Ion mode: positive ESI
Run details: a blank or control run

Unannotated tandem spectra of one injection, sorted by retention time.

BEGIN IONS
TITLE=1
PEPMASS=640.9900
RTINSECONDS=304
622.0016 26
618.9249 23
603.0454 37
602.0303 100
571.0254 32
547.8930 47
414.0515 23
333.9539 23
297.0598 35
183.0200 23
END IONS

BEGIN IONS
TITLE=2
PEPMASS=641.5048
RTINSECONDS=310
603.0212 83
602.0469 90
601.8411 76
581.9321 83
540.0033 100
519.0208 68
483.5295 68
415.9227 93
370.9889 68
83.0212 78
END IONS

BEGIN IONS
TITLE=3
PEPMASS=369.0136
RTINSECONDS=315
369.0156 60
358.0059 100
349.0097 62
347.0028 53
339.0038 46
276.9881 56
247.9466 54
230.9547 53
229.9236 53
177.1624 43
END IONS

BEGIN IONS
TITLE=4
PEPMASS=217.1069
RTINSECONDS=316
217.1067 100
200.0795 6
199.1159 7
195.0340 11
193.0016 7
188.1311 5
182.0497 7
123.1199 6
END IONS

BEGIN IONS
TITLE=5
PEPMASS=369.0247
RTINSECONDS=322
358.0124 50
345.2931 53
340.1689 50
338.7094 48
335.1460 81
276.9762 48
268.2598 52
247.8909 60
246.9201 100
218.9715 55
END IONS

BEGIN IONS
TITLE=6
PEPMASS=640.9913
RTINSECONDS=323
602.0237 100
599.5463 69
572.7717 53
471.3421 67
374.9845 53
353.8787 64
301.1712 55
266.9891 51
237.1156 53
223.0765 51
END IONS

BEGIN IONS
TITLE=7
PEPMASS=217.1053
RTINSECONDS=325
217.1052 100
212.0150 7
211.0092 5
183.0115 16
107.0871 6
END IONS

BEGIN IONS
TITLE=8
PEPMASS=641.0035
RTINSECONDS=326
641.0009 100
637.9794 39
602.0132 67
555.3680 20
541.9983 20
454.7383 24
336.9416 24
282.8709 20
279.9673 20
98.9834 21
END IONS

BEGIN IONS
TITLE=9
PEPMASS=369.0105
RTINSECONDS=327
355.0873 85
350.0081 77
348.7077 100
339.0024 98
329.0021 90
322.7195 95
308.0010 77
287.9492 90
247.9263 95
229.9128 77
END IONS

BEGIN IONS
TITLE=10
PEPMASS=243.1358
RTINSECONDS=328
243.1397 100
215.1086 5
185.9799 7
166.9995 8
151.1415 10
END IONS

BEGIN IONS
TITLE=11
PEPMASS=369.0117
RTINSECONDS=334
367.2659 62
362.3841 73
349.0008 87
348.7336 70
348.0058 65
319.0077 57
309.9271 53
268.1086 53
247.9319 100
211.0221 53
END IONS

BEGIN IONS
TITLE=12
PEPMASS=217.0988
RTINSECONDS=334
217.1027 100
175.9116 11
173.0155 5
169.1158 9
166.9487 7
152.9818 6
142.0913 5
133.9707 4
130.8859 8
98.9882 11
END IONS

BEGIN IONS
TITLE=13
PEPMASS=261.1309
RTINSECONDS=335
261.1314 100
237.0340 5
228.9936 7
201.1359 5
177.0065 6
98.9853 8
74.9293 7
END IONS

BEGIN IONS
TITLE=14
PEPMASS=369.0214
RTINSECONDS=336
360.0118 68
349.0094 100
338.7413 58
277.1039 39
271.0231 46
251.0915 49
247.9310 70
205.9774 47
159.9710 38
127.9872 39
END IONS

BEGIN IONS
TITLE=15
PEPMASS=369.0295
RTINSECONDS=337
358.0120 48
349.0013 100
348.7644 75
338.7304 42
324.9583 43
314.0696 48
297.9885 42
279.9730 41
258.9330 42
247.9372 52
END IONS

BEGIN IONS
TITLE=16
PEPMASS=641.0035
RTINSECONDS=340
641.0004 100
639.0478 60
638.5952 64
620.9868 82
602.0132 100
412.9719 78
315.1469 60
255.0043 58
145.1080 91
143.0235 64
END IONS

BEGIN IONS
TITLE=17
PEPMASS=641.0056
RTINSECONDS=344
640.9996 100
602.0244 77
591.9347 59
589.6614 57
571.0445 59
479.0130 59
462.1296 59
371.9704 68
270.9750 55
267.0128 66
END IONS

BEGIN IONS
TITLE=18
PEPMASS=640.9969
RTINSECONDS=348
641.0026 100
621.0769 21
453.9854 21
437.2088 26
330.0656 18
290.0085 25
266.1216 17
262.0438 27
261.9260 32
232.9283 18
END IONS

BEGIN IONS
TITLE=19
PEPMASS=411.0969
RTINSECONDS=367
411.0955 100
407.0094 7
401.0447 9
386.0056 8
382.0347 9
359.9861 8
353.9417 7
352.9651 6
313.9457 13
231.0331 9
END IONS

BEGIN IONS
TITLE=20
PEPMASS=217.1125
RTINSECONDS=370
213.0879 41
208.0531 100
189.1319 41
178.0634 47
176.9541 43
165.0025 47
118.0067 43
END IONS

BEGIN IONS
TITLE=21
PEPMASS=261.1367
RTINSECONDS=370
256.9987 78
239.0473 84
220.9787 50
207.9556 72
205.0076 88
183.0581 100
142.0430 94
82.0258 66
END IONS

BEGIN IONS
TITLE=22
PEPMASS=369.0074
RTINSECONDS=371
367.2656 100
361.0138 49
358.0109 73
348.7394 68
247.9282 68
212.9328 53
205.9839 53
205.9559 58
185.9031 61
167.1018 64
END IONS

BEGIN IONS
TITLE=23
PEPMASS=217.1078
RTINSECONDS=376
217.1053 100
209.1238 6
203.1002 9
152.9999 6
151.9387 6
END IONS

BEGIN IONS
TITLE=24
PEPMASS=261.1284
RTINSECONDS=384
261.1319 100
243.0489 7
234.9268 12
233.0095 6
162.1276 7
160.0247 9
145.0456 8
140.9211 10
137.9690 5
END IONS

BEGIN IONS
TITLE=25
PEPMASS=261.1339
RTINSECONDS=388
261.1312 100
257.8971 5
256.0633 5
221.0026 7
220.9565 13
126.0988 5
80.9490 8
END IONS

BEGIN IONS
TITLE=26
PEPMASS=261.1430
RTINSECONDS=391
238.9503 100
133.0949 79
112.9880 70
END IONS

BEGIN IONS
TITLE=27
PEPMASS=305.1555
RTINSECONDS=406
305.1577 100
303.1883 10
293.2071 10
282.9355 5
275.2447 7
247.1027 5
216.8715 6
158.9656 9
END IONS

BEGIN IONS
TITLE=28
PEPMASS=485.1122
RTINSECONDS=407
485.1178 100
436.2965 4
421.7260 4
403.8838 5
376.9024 4
373.2245 5
333.0171 4
313.2867 4
258.9738 4
210.0413 4
END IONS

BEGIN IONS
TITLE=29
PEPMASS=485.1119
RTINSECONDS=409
485.1145 100
483.2296 6
459.2986 5
299.0670 8
269.1213 6
234.9135 7
225.0463 5
223.0426 7
183.1251 8
123.0460 10
END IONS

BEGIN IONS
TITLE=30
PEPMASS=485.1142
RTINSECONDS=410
485.1110 100
482.1562 5
445.3600 6
444.9850 6
420.0760 6
299.0740 9
298.0933 7
263.1009 8
256.8666 5
243.9421 5
END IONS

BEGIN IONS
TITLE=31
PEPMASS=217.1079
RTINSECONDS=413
217.1063 100
213.1503 5
211.0149 6
193.0060 6
158.0119 6
98.9736 8
93.0207 10
END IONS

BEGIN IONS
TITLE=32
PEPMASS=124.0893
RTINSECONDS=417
124.0860 100
82.0631 13
END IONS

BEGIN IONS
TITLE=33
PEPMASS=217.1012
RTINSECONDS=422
217.1023 100
215.1021 23
170.9631 6
END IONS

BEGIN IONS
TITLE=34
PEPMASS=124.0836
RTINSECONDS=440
115.9633 74
83.0582 100
END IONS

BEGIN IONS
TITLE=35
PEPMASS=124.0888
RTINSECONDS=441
124.0873 100
97.0302 8
END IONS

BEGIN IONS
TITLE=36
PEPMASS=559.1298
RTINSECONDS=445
559.1312 100
480.1340 3
376.1125 2
373.1086 4
301.0650 5
299.0860 2
297.0818 3
249.1509 3
216.9688 3
128.9527 3
END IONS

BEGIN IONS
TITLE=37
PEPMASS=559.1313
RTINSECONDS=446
559.1329 100
521.1801 3
374.0984 4
371.1053 6
300.0740 3
287.0058 4
227.0015 4
226.0442 4
225.0301 4
189.9777 3
END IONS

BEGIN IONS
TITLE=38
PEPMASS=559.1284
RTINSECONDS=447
559.1286 100
540.4268 3
521.2573 4
501.2266 4
373.1046 8
372.1061 5
369.2076 3
358.0717 4
290.9890 3
225.0501 4
END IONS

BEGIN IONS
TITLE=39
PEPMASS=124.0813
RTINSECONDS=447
116.9731 71
83.0564 100
END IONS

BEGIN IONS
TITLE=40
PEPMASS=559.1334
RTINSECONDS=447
559.1307 100
535.0787 5
432.9830 4
373.1027 8
346.0748 4
318.6917 5
271.1453 4
227.0408 6
225.0605 5
82.9413 5
END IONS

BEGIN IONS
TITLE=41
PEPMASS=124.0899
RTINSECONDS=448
124.0870 100
83.0605 7
END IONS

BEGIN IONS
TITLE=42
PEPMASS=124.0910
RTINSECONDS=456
124.0867 100
124.0405 3
123.0854 11
123.0642 4
END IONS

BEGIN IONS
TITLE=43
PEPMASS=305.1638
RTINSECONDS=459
301.0286 69
293.9143 97
248.0510 55
246.9621 79
232.1284 100
192.0748 62
95.0149 100
END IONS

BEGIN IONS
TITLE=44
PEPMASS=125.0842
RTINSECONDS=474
83.0591 100
END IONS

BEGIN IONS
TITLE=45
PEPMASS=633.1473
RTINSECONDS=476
633.1497 100
630.1771 5
610.8829 4
547.2971 5
504.9052 16
484.8907 4
373.0901 4
371.1131 4
254.9469 4
208.0210 4
END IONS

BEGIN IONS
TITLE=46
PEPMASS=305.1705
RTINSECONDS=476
261.9288 40
249.1809 48
193.0703 100
167.9960 40
129.9911 55
80.9483 62
END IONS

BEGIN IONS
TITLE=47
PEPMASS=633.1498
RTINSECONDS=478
633.1495 100
631.2857 3
447.1146 7
414.3242 3
373.0979 6
372.1037 3
355.0747 3
285.0279 3
269.0019 4
223.0649 3
END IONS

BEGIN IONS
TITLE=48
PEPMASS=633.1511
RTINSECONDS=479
633.1494 100
448.1270 3
447.1220 3
359.0309 3
300.0203 4
299.0868 3
298.0785 4
263.8760 3
227.0302 3
225.0617 5
END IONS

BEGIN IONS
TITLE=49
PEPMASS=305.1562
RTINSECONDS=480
305.1575 100
303.1638 5
303.1327 10
258.8627 4
203.0509 3
END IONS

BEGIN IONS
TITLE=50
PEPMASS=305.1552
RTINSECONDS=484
303.1263 100
275.1061 46
END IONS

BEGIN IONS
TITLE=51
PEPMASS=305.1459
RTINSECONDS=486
303.1385 67
267.2886 100
220.8699 74
END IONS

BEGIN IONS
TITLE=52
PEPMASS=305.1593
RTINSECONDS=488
305.1593 100
281.9030 5
189.9700 6
184.8898 10
164.9053 7
163.9058 5
161.1103 5
138.9114 5
118.9717 5
82.9421 6
END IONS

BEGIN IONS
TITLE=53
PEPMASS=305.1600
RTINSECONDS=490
305.1572 100
303.2344 5
303.1470 5
262.0992 5
253.8578 5
220.8681 8
218.8700 5
201.1250 5
138.9067 5
90.9753 6
END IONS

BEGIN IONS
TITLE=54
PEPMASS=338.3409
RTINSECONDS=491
338.3441 100
321.3262 9
304.3023 5
303.3057 6
240.2277 7
142.1227 9
128.1082 4
125.0968 5
114.0894 5
111.1195 5
END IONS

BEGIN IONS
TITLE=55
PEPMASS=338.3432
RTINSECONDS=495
338.3434 100
321.3189 31
303.3109 12
297.1437 9
181.1522 9
135.0048 14
109.0955 10
97.0997 13
86.0580 16
83.0841 17
END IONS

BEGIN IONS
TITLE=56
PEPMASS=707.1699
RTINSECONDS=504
707.1689 100
644.0211 4
447.1058 4
443.1572 4
377.2341 6
360.0204 4
303.8417 4
299.1047 3
223.0635 3
115.9629 3
END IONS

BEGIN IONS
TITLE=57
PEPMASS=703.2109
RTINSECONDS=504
445.1423 52
445.1129 52
429.0877 40
371.1154 38
356.0782 62
355.0669 47
299.0627 100
285.0144 69
283.0312 47
223.0653 66
END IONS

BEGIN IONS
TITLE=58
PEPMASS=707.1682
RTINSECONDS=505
707.1694 100
429.0963 3
403.1998 3
400.4042 3
373.1442 3
373.0999 5
372.1055 4
359.0242 4
320.8612 3
301.0614 3
END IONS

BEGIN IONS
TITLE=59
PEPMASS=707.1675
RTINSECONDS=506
707.1664 100
372.1004 4
357.0636 6
356.0695 3
355.0762 4
324.8122 3
301.0828 5
290.0685 3
285.0098 5
268.9711 4
END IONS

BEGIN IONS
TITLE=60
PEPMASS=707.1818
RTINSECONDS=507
432.0807 64
400.7878 66
372.1004 64
372.0133 93
368.1004 66
271.9793 77
234.9915 89
223.0632 100
185.0129 70
151.0583 68
END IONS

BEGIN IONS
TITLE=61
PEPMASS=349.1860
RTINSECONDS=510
349.1853 100
332.1950 5
309.8484 7
303.8500 9
229.0746 7
163.0892 7
163.0718 8
95.0865 7
END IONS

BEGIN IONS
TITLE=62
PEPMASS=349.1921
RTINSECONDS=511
201.8827 41
199.9610 70
147.0660 100
144.0814 74
END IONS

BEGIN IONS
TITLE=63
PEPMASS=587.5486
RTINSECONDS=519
587.5513 100
585.0818 7
568.4837 7
558.0195 7
418.9931 8
394.3829 9
263.1908 6
253.0716 6
168.1246 6
82.9433 8
END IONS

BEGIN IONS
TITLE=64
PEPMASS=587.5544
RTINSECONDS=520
587.5516 100
586.0289 6
585.3836 6
558.0199 27
493.9904 6
475.9780 6
449.3785 10
422.1539 8
190.9007 6
80.9470 12
END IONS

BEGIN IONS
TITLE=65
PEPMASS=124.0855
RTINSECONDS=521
124.0864 100
115.9625 1
83.0604 2
END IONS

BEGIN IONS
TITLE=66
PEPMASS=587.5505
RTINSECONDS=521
587.5534 100
586.0424 19
585.5656 5
558.0256 5
419.3314 7
285.9485 6
284.8262 5
258.9065 5
198.8622 6
82.9433 5
END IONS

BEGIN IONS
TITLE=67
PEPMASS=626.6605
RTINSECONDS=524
625.0300 5
624.0330 47
623.0320 100
541.0145 12
394.9737 6
332.9514 5
331.9588 6
287.9485 7
245.9347 5
190.8998 11
END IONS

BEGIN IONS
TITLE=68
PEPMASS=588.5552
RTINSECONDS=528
588.5500 100
586.4465 9
586.0511 29
558.0253 11
436.2663 11
329.1766 8
219.0658 7
190.9053 8
157.0470 7
82.9472 10
END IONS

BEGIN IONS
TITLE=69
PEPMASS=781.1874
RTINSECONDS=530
781.1857 100
778.5667 6
720.5323 6
444.7874 8
415.0017 7
359.0347 7
342.7705 7
300.0626 7
297.0871 5
285.0074 5
END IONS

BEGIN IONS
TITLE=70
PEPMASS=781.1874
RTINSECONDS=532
781.1876 100
587.5432 8
446.1238 8
358.7352 5
356.0869 6
355.0714 6
273.1946 8
239.0330 5
162.9096 5
127.1146 7
END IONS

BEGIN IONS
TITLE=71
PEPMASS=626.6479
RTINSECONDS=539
624.0327 51
623.0319 100
622.0280 6
559.0155 7
541.0117 13
540.0306 6
476.9973 8
331.9491 6
267.9464 6
190.9034 8
END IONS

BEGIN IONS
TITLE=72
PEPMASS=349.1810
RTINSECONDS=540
347.1690 100
347.0103 35
302.0799 25
236.0510 45
229.0669 31
205.1131 42
154.0053 35
END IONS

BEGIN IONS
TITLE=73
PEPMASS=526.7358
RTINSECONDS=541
482.9804 11
354.9883 9
341.1899 7
251.1252 9
218.0298 8
190.9015 100
188.9084 16
162.9046 8
122.0634 7
119.0384 7
END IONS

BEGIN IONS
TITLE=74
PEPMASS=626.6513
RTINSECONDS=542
624.0359 40
623.0329 100
559.0294 6
559.0020 6
541.0135 18
456.9883 10
270.9205 5
245.9382 9
212.9185 7
190.9027 8
END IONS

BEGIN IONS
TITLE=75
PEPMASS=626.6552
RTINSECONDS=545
625.0372 9
624.0342 30
623.0320 100
541.0052 12
476.9998 5
291.9364 7
287.9474 5
247.9355 6
210.9194 6
190.8988 7
END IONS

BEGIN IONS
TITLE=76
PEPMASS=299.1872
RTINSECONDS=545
297.1597 76
283.0914 76
281.2477 72
229.1255 68
226.0930 88
187.0729 68
184.8873 88
171.0966 92
133.0825 100
END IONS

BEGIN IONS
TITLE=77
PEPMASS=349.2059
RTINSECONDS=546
347.1656 100
331.1070 32
329.1182 39
212.1303 39
181.9399 21
173.0799 39
151.0762 34
123.0498 28
80.9429 33
END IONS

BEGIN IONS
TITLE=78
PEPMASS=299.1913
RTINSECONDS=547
292.9955 34
284.1068 36
272.1532 42
253.1710 100
252.9792 52
195.1655 38
175.0763 60
133.9699 32
END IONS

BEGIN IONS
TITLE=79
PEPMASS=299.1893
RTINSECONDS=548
184.8874 50
180.9079 72
112.1054 100
END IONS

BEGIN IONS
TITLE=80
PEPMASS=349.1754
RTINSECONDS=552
347.2582 58
347.1751 66
323.0868 53
304.2660 63
260.1379 47
247.0443 74
184.8912 100
END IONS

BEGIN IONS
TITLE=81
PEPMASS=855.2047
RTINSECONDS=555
855.2047 100
515.9643 10
447.1222 12
373.1067 11
348.7819 10
344.0137 11
300.0576 14
285.0101 14
225.0387 11
190.9022 20
END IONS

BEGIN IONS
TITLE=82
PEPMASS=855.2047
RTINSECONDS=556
855.2045 100
579.1331 7
550.8624 7
446.1198 7
389.7744 6
372.1071 8
371.0987 13
355.0602 7
331.2077 7
190.9027 10
END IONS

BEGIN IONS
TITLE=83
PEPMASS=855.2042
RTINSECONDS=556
855.2021 100
445.1287 7
374.0989 8
373.1156 9
372.1027 13
371.0998 7
357.0621 8
299.0676 7
223.0653 8
190.9068 8
END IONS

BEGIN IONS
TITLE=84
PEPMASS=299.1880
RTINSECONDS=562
299.1852 100
253.1762 21
233.8992 5
214.0970 6
END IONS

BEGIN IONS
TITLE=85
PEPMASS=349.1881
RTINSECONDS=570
349.1833 100
347.2298 4
347.1734 2
284.9442 4
191.0736 3
162.1071 4
127.1489 3
99.0418 3
END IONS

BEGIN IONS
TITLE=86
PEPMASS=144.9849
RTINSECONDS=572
144.9834 60
135.9633 6
131.9609 15
124.0164 3
123.9656 12
122.9562 8
121.9665 100
115.9679 4
99.0415 4
86.0599 4
END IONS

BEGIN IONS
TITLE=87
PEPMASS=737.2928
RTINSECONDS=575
571.4064 7
570.8718 7
570.3864 70
569.3806 100
358.2206 10
356.0387 7
345.1731 12
323.1682 8
231.0876 9
190.9141 8
END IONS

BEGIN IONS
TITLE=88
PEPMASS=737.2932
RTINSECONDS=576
592.1575 11
573.1665 10
570.3961 30
570.3524 11
569.3807 100
459.2652 9
349.1751 9
320.9013 9
249.1248 9
184.9016 11
END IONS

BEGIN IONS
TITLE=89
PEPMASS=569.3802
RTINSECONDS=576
569.3862 100
539.1489 9
506.2277 8
430.7283 8
375.1622 8
343.0609 10
338.8705 8
234.9550 8
222.9803 9
184.8750 8
END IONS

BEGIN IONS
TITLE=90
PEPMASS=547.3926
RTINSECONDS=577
545.3662 13
544.9835 10
533.4109 10
323.1592 13
323.1224 11
316.2075 10
306.1423 17
305.1404 100
210.0744 10
193.0123 49
END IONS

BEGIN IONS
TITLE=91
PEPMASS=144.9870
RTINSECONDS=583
144.9847 16
131.9620 11
121.9651 100
END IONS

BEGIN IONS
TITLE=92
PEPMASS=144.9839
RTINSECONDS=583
144.9828 28
131.9622 33
123.9621 3
121.9657 100
103.9550 6
END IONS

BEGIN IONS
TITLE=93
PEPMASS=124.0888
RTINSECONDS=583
124.0870 100
117.0724 1
83.0581 5
END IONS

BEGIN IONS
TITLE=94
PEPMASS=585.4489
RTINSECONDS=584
585.4509 100
558.0162 15
455.9919 8
414.0887 8
295.0629 9
258.8940 8
248.8610 26
193.0595 11
173.0787 8
82.9430 13
END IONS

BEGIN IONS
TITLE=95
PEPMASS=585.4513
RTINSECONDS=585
585.4471 100
558.0023 9
453.2949 7
420.8054 7
419.2084 7
416.7866 7
262.0141 6
250.8661 6
215.0706 7
80.9450 23
END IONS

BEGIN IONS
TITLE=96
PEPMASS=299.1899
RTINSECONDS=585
297.1692 31
261.0030 39
252.0471 37
184.8898 33
168.9607 39
162.9148 71
132.9858 100
END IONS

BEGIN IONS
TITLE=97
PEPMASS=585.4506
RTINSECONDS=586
585.4487 100
558.9879 3
558.0186 4
529.3792 3
416.7722 3
305.1594 3
303.2532 3
248.8638 4
82.9430 3
80.9478 6
END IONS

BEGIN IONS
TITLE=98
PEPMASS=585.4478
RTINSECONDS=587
585.4500 100
529.3805 3
515.0826 2
413.1711 2
314.8881 2
226.9751 2
208.9126 2
190.9001 3
184.8897 2
80.9459 4
END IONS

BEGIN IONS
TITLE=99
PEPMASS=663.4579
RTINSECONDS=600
663.4609 100
607.3918 33
552.3440 14
551.3293 66
496.2654 23
495.2651 79
440.2108 16
439.2045 50
383.1379 31
327.0728 18
END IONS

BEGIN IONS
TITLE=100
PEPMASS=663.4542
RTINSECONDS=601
663.4571 100
608.3995 18
607.3923 34
552.3312 18
551.3254 37
496.2659 16
495.2660 60
439.2048 57
383.1436 17
327.0781 17
END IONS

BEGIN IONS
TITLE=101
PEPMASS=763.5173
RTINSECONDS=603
664.3231 9
478.8806 13
386.2424 9
358.8857 10
329.8970 14
175.0418 9
103.0814 10
102.0690 14
101.0704 100
90.9784 10
END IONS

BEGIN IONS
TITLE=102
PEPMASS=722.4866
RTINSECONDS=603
686.4394 41
685.4354 100
664.4570 7
663.4573 18
607.3899 4
552.3306 4
551.3295 5
495.2625 5
439.2037 7
383.1389 4
END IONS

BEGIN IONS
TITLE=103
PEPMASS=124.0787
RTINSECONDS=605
114.0150 67
83.0599 100
END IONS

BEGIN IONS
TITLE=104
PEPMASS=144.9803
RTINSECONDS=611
144.9826 42
131.9608 17
121.9655 100
END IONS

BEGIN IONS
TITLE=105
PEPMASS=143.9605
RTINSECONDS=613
132.9669 4
131.9623 14
121.9646 100
117.9823 6
115.9624 5
103.9504 3
85.0891 4
END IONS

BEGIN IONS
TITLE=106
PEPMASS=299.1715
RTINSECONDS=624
253.1774 72
192.0743 59
190.9025 74
181.1796 50
175.0782 98
172.1062 78
170.9960 67
136.0847 59
111.0797 59
90.9761 100
END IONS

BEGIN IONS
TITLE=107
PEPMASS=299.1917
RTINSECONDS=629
281.1113 56
257.0941 40
232.9723 35
231.0610 75
201.0753 63
191.1274 48
162.9759 54
129.9885 100
90.9784 56
89.0586 54
END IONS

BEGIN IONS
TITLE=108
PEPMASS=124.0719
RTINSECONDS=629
85.0758 35
84.0563 100
83.0650 80
END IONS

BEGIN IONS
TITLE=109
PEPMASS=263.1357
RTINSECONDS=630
263.1333 63
261.1310 100
258.0110 11
247.0020 9
240.8700 16
238.8824 13
211.8781 19
210.8866 9
152.9897 14
90.9709 9
END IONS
